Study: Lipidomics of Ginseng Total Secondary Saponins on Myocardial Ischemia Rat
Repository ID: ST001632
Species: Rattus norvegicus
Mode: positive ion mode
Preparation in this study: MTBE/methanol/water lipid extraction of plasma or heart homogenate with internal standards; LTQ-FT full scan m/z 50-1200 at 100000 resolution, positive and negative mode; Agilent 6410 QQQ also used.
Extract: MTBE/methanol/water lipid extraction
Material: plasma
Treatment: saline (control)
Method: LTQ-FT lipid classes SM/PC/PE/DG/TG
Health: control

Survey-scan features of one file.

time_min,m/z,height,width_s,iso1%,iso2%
16.47,825.774,4.2e4,11,-,-
16.47,438.400,3.5e4,9,70,-
16.49,902.817,4.9e5,12,70,21
16.49,927.812,8.6e4,10,-,-
16.49,852.792,7.1e4,11,-,-
16.49,881.757,4.9e4,14,-,-
16.49,953.828,3.7e4,7,-,-
16.52,876.764,3.5e4,11,70,-
16.52,897.730,2.8e4,14,-,-
16.53,882.760,3.0e4,13,-,-
16.62,874.787,2.9e4,28,80,-
16.62,872.770,1.9e4,29,76,-
16.62,703.500,8.1e3,17,-,-
16.64,896.769,8.7e3,8,-,-
16.64,922.786,7.3e3,10,-,-
16.69,717.466,7.0e3,18,-,-
16.70,890.759,6.8e3,4,-,-
16.72,869.833,6.0e4,9,66,18
16.72,936.874,2.1e4,9,80,27
16.73,838.786,3.0e4,9,48,-
16.75,890.817,5.4e4,12,61,23
16.77,864.802,3.9e4,12,63,20
16.77,954.849,1.8e4,11,70,-
16.77,898.786,8.6e3,28,-,-
16.78,916.833,2.4e4,13,69,21
16.80,929.836,2.7e4,9,-,-
16.80,810.602,8.0e3,14,-,-
16.85,588.409,1.4e4,26,-,-
16.85,980.864,1.0e4,10,-,-
16.85,920.770,8.9e3,32,-,-
16.85,848.771,6.9e3,18,-,-
16.97,1080.952,8.7e3,4,-,-
16.97,921.774,7.5e3,10,-,-
16.97,719.541,6.9e3,15,-,-
17.02,956.864,2.9e4,12,64,-
17.02,936.874,2.6e4,10,85,-
17.02,632.633,1.1e4,11,-,-
17.04,930.848,7.8e4,12,60,22
17.05,884.777,1.3e4,10,-,-
17.08,904.833,1.9e5,12,62,-
17.08,815.581,1.5e4,15,-,-
17.08,577.519,6.3e3,5,-,-
17.10,852.801,9.6e4,10,59,18
17.10,883.773,1.5e4,8,-,-
17.10,717.467,7.0e3,10,-,-
17.12,878.817,1.9e5,11,64,18
17.12,857.833,8.6e4,10,59,19
17.13,909.789,1.3e4,12,-,-
17.13,910.791,1.2e4,9,-,-
17.13,904.793,7.8e3,11,-,-
17.15,862.787,1.2e4,5,-,-
17.24,588.410,1.5e4,95,-,-
17.26,922.787,7.0e3,5,-,-
17.27,862.822,6.7e3,4,-,-
17.32,900.803,6.7e3,11,-,-
17.40,566.428,7.3e3,34,-,-
17.42,918.849,2.5e4,13,52,21
17.42,892.833,2.3e4,12,61,-
17.42,866.817,1.7e4,11,66,-
17.42,982.880,9.0e3,13,73,-
17.43,944.864,1.3e4,12,86,-
17.43,898.786,8.2e3,16,-,-
17.47,971.884,6.4e3,11,-,-
17.50,956.865,8.0e3,13,91,-
17.50,758.569,6.3e3,30,-,-
17.52,1008.896,7.5e3,7,-,-
17.52,425.215,6.6e3,8,-,-
17.53,809.622,6.4e3,5,-,-
17.74,932.864,5.9e4,13,54,18
17.74,958.880,4.7e4,12,57,21
17.81,885.788,6.3e3,8,-,-
17.82,880.833,6.6e4,11,53,22
17.82,906.849,5.4e4,13,63,20
17.82,984.896,1.7e4,14,72,-
18.05,890.853,6.5e3,10,-,-
18.12,920.864,1.5e4,15,-,-
18.15,948.887,6.4e3,11,-,-
18.17,921.867,1.2e4,12,-,-
18.17,972.896,1.1e4,15,-,-
18.18,1010.912,7.4e3,8,63,-
18.20,894.848,1.1e4,11,52,-
18.22,946.880,2.1e4,13,65,-
18.22,973.899,6.6e3,7,-,-
18.25,984.897,6.6e3,14,61,-
18.43,809.622,7.1e3,25,50,-
18.50,934.879,2.7e4,12,-,-
18.51,987.915,1.6e4,16,50,-
18.53,786.601,6.9e3,17,-,-
18.56,960.896,3.3e4,15,69,26
18.58,908.865,1.7e4,11,57,-
18.59,986.911,2.1e4,15,-,-
18.59,935.883,1.7e4,14,-,-
18.76,425.215,7.1e3,32,-,-
18.86,719.541,6.3e3,13,-,-
18.92,974.911,1.1e4,15,-,-
18.94,948.895,1.3e4,13,62,-
18.96,922.880,1.0e4,15,70,-
18.97,975.915,7.6e3,13,-,-
19.14,566.428,7.7e3,5,-,-
19.29,1014.943,9.2e3,13,73,-
19.34,988.927,1.7e4,15,66,-
19.35,962.912,2.0e4,12,68,24
19.40,936.896,1.1e4,11,48,-
19.77,976.927,6.8e3,16,-,-
19.80,425.215,7.3e3,28,-,-
20.12,995.974,5.9e4,12,-,-
20.12,997.981,1.3e4,13,-,-
20.17,996.978,3.6e4,12,-,-
20.18,990.943,1.0e4,11,51,-
20.48,425.215,9.6e3,19,25,-
20.88,413.266,6.2e3,9,-,-
21.37,425.215,7.2e3,11,-,-
21.73,758.569,6.5e3,23,-,-
21.87,425.215,9.5e3,11,-,-
22.29,425.215,7.8e3,20,-,-
22.52,810.600,8.0e3,42,-,-
23.47,425.215,1.1e4,29,-,-
